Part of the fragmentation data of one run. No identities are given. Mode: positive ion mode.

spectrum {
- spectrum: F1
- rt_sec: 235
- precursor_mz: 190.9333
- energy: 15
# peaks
77.0382   441
132.9024   999
133.0774   674
134.8925   581
141.0723   651
148.8983   441
168.9241   534
}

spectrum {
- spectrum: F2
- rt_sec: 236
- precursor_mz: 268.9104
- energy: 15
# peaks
97.9685   510
111.9818   571
112.9171   754
116.9078   449
129.0704   428
131.9038   465
132.9024   530
134.9535   734
137.8860   469
141.8710   877
141.9605   571
144.0406   510
148.9986   530
149.9053   712
150.9182   571
156.0402   795
157.1153   877
157.8924   591
166.9341   918
167.0753   469
178.9055   877
192.8691   449
197.8633   510
209.8764   836
209.9778   958
210.8806   999
212.9491   469
242.0759   795
}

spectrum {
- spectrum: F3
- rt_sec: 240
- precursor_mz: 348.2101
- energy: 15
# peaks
132.8699   355
132.9048   736
142.9149   263
157.0656   301
162.1353   394
163.0360   381
167.9731   223
173.0714   315
184.1702   235
192.0218   302
197.0969   223
200.8376   355
204.8341   999
204.9444   289
204.9881   355
205.8358   237
214.9185   289
218.8509   263
219.8508   302
224.8466   329
232.8512   329
243.0171   263
257.8400   552
261.8267   250
266.8309   263
277.8038   421
324.9080   500
348.2130   250
}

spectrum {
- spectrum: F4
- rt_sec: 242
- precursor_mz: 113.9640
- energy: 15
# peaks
69.5063   999
90.4067   537
109.4354   187
}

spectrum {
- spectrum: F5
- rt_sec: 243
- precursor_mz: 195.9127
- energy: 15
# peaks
89.9395   165
113.9599   127
113.9660   999
113.9836   173
115.9582   165
118.9216   197
129.0707   260
132.9073   216
137.0524   173
138.9649   147
}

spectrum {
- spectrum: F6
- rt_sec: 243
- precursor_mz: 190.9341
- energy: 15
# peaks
76.9387   227
107.9018   350
112.9544   161
112.9587   508
113.9131   261
116.0261   477
120.9352   420
130.9068   329
132.9028   999
134.8895   647
136.0450   202
136.0506   298
150.0442   386
152.0648   204
165.0711   386
180.0795   352
}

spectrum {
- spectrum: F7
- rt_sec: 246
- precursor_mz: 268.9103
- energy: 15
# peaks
95.9628   448
129.0678   792
132.9024   829
144.0812   905
144.9597   415
145.0743   471
146.0812   471
147.0443   377
151.8933   358
155.8618   396
165.9952   358
168.0712   547
168.9257   528
171.8528   377
175.0044   509
176.8563   490
179.1653   434
179.9094   528
183.0894   471
190.9525   999
194.8683   507
209.8668   452
210.8754   600
210.8831   817
211.8830   377
219.0013   377
245.8943   415
253.1979   452
}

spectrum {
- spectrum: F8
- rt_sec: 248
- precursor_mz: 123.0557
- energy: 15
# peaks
123.0580   999
123.3133   999
}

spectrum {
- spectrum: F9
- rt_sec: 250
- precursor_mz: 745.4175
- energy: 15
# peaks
137.0546   5
745.4180   999
}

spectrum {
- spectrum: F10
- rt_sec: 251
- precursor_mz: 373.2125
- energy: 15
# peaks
89.0599   999
119.0216   386
140.9822   440
169.1220   373
182.1707   480
217.1003   410
217.1057   548
233.8394   360
239.1113   440
251.8331   360
252.7321   666
254.8100   733
255.3111   519
257.8407   333
276.7945   493
279.2586   799
286.8911   400
289.6931   320
292.7998   599
292.8870   373
294.3050   506
298.1267   360
303.8444   746
304.3001   866
314.7174   559
325.8210   586
333.9945   360
343.0521   346
}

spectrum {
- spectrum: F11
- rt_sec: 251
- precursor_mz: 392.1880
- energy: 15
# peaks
132.0822   219
139.9834   416
140.0662   312
149.0236   999
153.9642   260
184.0717   198
185.8588   291
189.0464   541
202.0945   333
233.0661   208
233.2321   187
239.0827   291
248.8374   198
260.8447   187
261.7891   281
263.0980   333
306.1611   229
310.8112   312
320.6892   354
321.1323   427
334.2496   250
336.3710   291
337.7594   437
338.7318   416
339.7505   250
348.1692   302
368.7940   208
377.0288   219
}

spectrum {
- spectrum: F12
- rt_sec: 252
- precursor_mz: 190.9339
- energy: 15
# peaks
70.9606   642
107.0498   999
132.0695   296
132.9060   257
133.9056   200
134.9076   371
135.0449   412
136.0626   228
157.0600   228
165.9039   214
176.0685   442
179.8819   214
}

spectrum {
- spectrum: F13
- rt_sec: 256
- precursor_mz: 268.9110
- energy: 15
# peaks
97.9707   407
113.9767   379
119.0699   379
127.1501   344
132.9035   999
134.8991   465
138.9691   551
139.8643   465
144.8643   603
144.9080   517
150.9173   482
152.8770   706
156.8596   517
166.9341   413
169.0202   396
172.9616   689
173.8722   379
180.0811   422
184.9422   465
187.0973   500
190.9283   413
192.8743   500
196.9944   448
202.8690   379
210.8813   843
212.1304   534
220.8829   843
228.1026   482
}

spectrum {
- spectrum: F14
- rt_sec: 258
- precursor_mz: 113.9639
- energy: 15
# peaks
50.9213   999
59.9272   307
69.1007   288
84.0842   288
93.0861   538
100.1016   519
104.0978   384
}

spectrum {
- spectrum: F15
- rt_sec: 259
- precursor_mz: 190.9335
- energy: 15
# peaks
98.0587   303
107.0496   391
107.9743   250
111.8519   288
112.9521   363
122.9599   484
132.9011   227
135.0455   999
142.9292   726
148.9197   212
150.9129   454
173.0746   863
}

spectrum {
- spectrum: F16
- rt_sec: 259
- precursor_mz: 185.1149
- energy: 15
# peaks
84.9570   586
114.0544   477
116.9296   545
118.0649   999
124.8848   590
133.9041   636
143.0732   522
143.9203   402
146.9026   340
149.9037   726
169.0342   409
}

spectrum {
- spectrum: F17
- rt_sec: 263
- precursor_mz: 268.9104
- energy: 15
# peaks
93.0569   577
110.9765   356
117.0708   271
126.0401   543
132.9028   832
136.9127   356
152.9478   271
155.8577   494
155.8624   999
159.0266   340
164.9265   373
171.8575   322
172.9239   441
183.9376   645
191.9358   373
192.8715   322
193.8670   390
199.9327   560
200.9274   984
209.8758   611
210.8810   611
213.8910   356
214.1178   441
227.8891   356
230.8920   271
234.9478   255
234.9706   255
249.9112   271
}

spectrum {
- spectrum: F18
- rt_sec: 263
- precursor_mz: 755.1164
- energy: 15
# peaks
110.0713   303
157.0616   404
159.0750   303
177.1174   394
197.0930   464
221.0749   394
311.0610   282
339.9716   333
341.1837   424
478.2168   444
524.0577   444
556.2330   353
566.1412   262
586.3253   343
592.6431   242
600.3132   293
607.3268   333
621.7365   414
627.0521   333
644.2768   262
647.3049   252
687.3278   575
694.8430   464
699.9462   313
704.3926   303
725.3665   293
750.6238   999
750.8672   363
}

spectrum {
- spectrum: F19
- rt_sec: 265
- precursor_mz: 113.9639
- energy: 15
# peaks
50.0081   353
63.9768   306
66.9130   323
67.0426   235
77.0681   206
86.1079   999
88.0855   600
88.9984   426
93.8876   206
100.1315   441
101.0067   397
102.9549   235
102.9684   676
104.8906   338
106.0705   260
112.0764   206
}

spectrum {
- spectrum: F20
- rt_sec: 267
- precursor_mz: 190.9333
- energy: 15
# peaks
105.0353   413
106.9683   427
113.9620   543
132.9043   500
150.9119   999
151.0848   326
165.0694   500
168.9247   631
}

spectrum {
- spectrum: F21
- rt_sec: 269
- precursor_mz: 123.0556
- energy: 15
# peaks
84.9620   101
103.6927   108
123.0565   999
}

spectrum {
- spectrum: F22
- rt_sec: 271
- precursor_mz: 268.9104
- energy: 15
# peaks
116.9272   328
132.9220   377
133.9105   229
136.0197   491
138.9663   360
140.8694   246
140.8949   277
143.0830   459
145.0799   311
148.9181   311
149.9066   590
150.9157   279
152.8594   355
155.8608   557
156.8618   246
157.8745   410
163.0333   901
168.0910   426
172.8623   246
185.8714   999
191.0670   229
192.8694   852
193.8553   246
193.8748   376
193.9307   311
209.0506   311
209.8857   490
254.8170   246
}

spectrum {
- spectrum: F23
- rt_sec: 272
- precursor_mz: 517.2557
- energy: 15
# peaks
133.0784   56
136.0224   42
157.0781   24
163.0340   332
164.0354   45
164.9990   25
165.0335   35
165.0479   58
191.0635   437
191.2468   19
192.0691   41
228.1241   19
236.0930   19
268.8713   20
326.7966   20
330.7726   31
343.1669   20
349.1113   26
357.7559   23
367.1714   26
391.8933   19
399.7111   19
436.6702   22
448.2200   25
497.7956   39
506.2660   21
517.2551   999
}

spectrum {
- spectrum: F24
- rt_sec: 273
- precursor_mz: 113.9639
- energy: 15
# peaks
53.1305   312
55.0847   166
55.4648   170
62.7002   999
64.3590   250
67.2751   157
68.1812   179
68.7421   312
69.2829   205
69.5910   185
79.3614   294
85.3337   375
96.7540   205
101.3337   268
103.2920   196
107.0131   170
108.2615   134
}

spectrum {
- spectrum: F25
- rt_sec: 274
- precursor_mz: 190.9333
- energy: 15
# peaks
104.9569   379
105.9625   359
107.0474   396
107.9612   413
113.0428   620
120.9234   241
130.9245   655
132.9045   448
135.0424   413
150.0249   958
161.0788   482
165.0674   999
174.8502   413
181.8615   482
185.9315   241
}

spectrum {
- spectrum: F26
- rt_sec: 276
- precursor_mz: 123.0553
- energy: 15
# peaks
103.2112   999
}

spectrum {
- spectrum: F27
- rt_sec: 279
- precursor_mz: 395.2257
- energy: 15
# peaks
85.0145   468
89.0585   437
122.0032   531
129.0702   343
133.0848   999
156.0227   546
194.8069   328
207.8358   297
209.1328   453
212.9078   343
244.2939   297
250.1257   406
261.1322   359
266.8135   375
276.6921   734
276.9190   687
276.9538   437
278.8047   515
284.0810   359
285.0013   937
297.7972   484
316.0135   593
333.6786   609
335.1035   531
375.1907   671
384.8087   359
387.4355   421
389.3106   453
}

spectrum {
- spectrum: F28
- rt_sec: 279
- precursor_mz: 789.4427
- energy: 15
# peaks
620.7491   6
649.5100   6
649.5199   5
789.4437   999
}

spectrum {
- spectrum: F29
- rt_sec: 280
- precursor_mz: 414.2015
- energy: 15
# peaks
65.0398   429
137.0608   255
145.0210   214
159.0903   297
162.0467   363
169.0993   280
171.0626   420
175.1136   198
180.0334   346
189.0469   198
201.9663   363
248.8256   999
250.1188   511
267.8413   280
279.8603   420
285.8589   231
294.8111   190
296.7189   676
311.8392   321
329.8433   289
338.9998   272
346.9888   247
347.1456   297
355.7664   239
361.0458   255
372.1884   338
393.1880   289
414.1974   429
}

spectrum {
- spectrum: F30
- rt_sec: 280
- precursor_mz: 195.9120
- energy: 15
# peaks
51.8956   259
57.0268   466
72.9376   259
107.9494   363
113.9642   380
116.9656   311
117.9349   276
120.9078   622
120.9488   266
120.9537   999
140.9650   691
156.1779   242
158.9583   276
173.0171   449
}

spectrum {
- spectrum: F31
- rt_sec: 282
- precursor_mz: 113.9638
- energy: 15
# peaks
53.9234   392
78.8875   999
86.8659   518
89.0460   404
102.9582   356
}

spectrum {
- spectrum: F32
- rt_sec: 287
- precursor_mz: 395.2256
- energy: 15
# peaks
89.0585   557
109.0992   692
168.9961   749
185.1160   346
196.8430   403
204.8347   346
205.9197   327
223.7891   672
234.2215   365
247.8326   365
249.8338   346
268.7944   365
279.9627   596
284.7661   653
287.1146   327
290.8321   383
293.0764   327
293.8243   653
294.8073   365
299.1803   423
313.8066   346
316.7974   327
319.2814   403
321.9513   403
338.9685   749
347.1275   999
356.2116   653
381.7751   365
}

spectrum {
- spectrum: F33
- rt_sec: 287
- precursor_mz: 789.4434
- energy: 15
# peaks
233.1319   14
252.0909   17
298.2307   32
350.1188   11
468.8737   9
517.6885   17
518.9025   10
535.1180   13
542.7535   13
545.7345   10
570.4285   9
575.3364   11
576.8237   15
640.0298   9
662.8255   11
669.8843   12
683.2356   14
694.3530   12
698.4100   10
707.6296   9
714.5573   13
722.1444   16
730.7258   15
733.2986   18
744.8126   14
755.6852   17
772.6443   10
789.4423   999
}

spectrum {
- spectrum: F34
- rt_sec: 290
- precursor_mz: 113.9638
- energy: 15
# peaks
66.0534   375
74.9267   291
80.9109   458
83.0720   537
91.9786   999
101.0401   390
107.1097   333
}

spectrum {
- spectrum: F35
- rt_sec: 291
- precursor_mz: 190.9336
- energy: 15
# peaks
107.0505   999
123.0574   261
132.9029   635
134.8949   168
135.0424   533
135.0471   134
150.9167   486
172.8667   196
172.9753   364
}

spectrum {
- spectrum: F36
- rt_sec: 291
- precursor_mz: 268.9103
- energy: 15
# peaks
97.0868   182
113.9745   298
116.9310   363
120.9536   350
124.8713   192
133.9073   363
139.8631   208
148.9248   221
150.0173   246
150.9147   260
155.0016   219
155.0832   272
155.8576   999
163.0403   309
167.9153   215
185.0640   195
190.1239   428
190.8528   350
198.9270   208
200.8597   246
210.8834   311
212.8770   195
215.0081   220
226.1703   428
227.0014   363
249.0017   195
}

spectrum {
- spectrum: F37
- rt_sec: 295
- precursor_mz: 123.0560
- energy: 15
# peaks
75.9770   999
123.0585   456
}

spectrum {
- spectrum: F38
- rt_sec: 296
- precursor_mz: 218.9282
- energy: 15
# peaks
115.0519   353
129.0650   465
130.9267   192
132.9056   575
133.9149   999
136.9320   329
138.9640   547
140.9854   205
148.9126   698
164.0401   410
174.9342   246
178.9088   506
187.1093   438
191.0732   643
203.1306   315
}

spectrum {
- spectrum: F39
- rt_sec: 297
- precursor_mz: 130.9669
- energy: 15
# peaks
64.0172   999
}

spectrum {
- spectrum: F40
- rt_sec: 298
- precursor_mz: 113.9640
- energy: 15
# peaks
53.9903   612
68.0860   333
68.9745   349
69.9079   315
70.8916   278
72.0983   999
89.0193   531
101.9583   445
}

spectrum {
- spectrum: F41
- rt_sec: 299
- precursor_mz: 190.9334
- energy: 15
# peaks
50.9730   598
51.0071   757
77.0384   589
92.9446   818
107.0486   484
132.9021   939
149.1190   575
152.9095   545
168.9200   484
169.9571   999
173.9268   908
}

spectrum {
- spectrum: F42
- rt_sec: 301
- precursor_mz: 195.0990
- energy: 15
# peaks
72.9371   400
72.9812   272
77.0395   999
79.0371   781
80.8869   291
87.0872   418
107.0325   509
112.9473   836
113.9621   454
119.1504   454
120.9536   381
128.1713   763
132.8942   345
134.0071   381
135.0423   581
150.1157   561
157.9734   999
171.8534   291
172.9569   342
174.1950   418
183.8515   381
185.0253   291
189.9299   581
}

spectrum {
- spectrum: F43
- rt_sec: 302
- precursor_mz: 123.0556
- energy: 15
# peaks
78.0331   535
123.0577   999
}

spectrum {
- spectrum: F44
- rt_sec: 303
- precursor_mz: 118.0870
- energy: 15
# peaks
108.4524   999
}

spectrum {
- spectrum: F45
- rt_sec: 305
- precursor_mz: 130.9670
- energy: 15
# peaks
83.5351   999
115.9632   593
}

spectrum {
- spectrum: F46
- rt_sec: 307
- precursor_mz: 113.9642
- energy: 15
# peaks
89.8999   599
98.9401   999
}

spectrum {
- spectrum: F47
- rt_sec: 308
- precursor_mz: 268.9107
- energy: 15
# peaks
67.0559   333
110.9607   508
145.0161   764
149.0963   627
149.9080   823
149.9217   313
155.8609   294
160.8848   353
161.8843   392
164.9267   353
166.1223   392
169.1010   411
173.8715   392
182.9348   920
184.8678   333
185.8856   330
186.8880   586
190.1227   509
190.8508   294
198.9326   411
201.8782   627
207.8847   392
211.8821   313
212.8825   470
214.8235   333
226.9095   607
248.7272   999
262.7865   372
}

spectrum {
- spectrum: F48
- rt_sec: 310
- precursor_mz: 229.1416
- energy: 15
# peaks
112.9588   103
120.8947   53
128.9598   53
132.9039   999
148.9156   125
149.9044   103
149.9846   228
150.9128   190
150.9202   130
165.0432   76
166.8705   68
167.9156   96
167.9204   174
168.0276   57
172.0818   57
172.9425   91
173.9325   68
186.1088   167
189.0064   179
190.9324   65
192.9296   129
197.0557   110
218.0424   53
}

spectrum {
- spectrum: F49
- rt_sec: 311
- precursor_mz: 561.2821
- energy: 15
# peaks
139.0464   33
163.0299   208
165.0277   43
165.0681   32
174.0394   33
190.9821   52
191.0638   203
192.0685   42
220.0974   33
223.9181   38
235.0680   32
235.0868   46
261.7983   46
271.1472   49
307.0730   107
315.7269   53
345.3324   68
347.1704   38
357.7769   42
391.1887   35
398.9097   46
426.7914   52
442.7111   57
458.1068   36
476.2760   99
493.4260   56
537.3899   40
561.2862   999
}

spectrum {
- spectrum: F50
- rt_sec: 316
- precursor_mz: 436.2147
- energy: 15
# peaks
76.1080   533
100.9919   488
133.9696   511
140.0286   888
153.0921   577
173.0776   999
181.9403   511
185.9676   910
256.9289   666
264.0541   932
268.8273   466
271.1524   644
276.2103   666
293.8294   599
294.8149   466
311.8701   733
321.1242   599
326.1522   621
330.8221   488
334.8171   511
339.8324   999
353.7621   511
395.3062   821
415.2065   777
419.2307   511
422.6519   821
436.2116   736
436.2201   743
}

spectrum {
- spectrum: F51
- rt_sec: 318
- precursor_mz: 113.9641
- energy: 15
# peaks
65.1668   380
69.7953   498
77.7285   999
92.9608   619
98.3278   642
103.1179   666
}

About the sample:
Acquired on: Waters SYNAPT G2-S
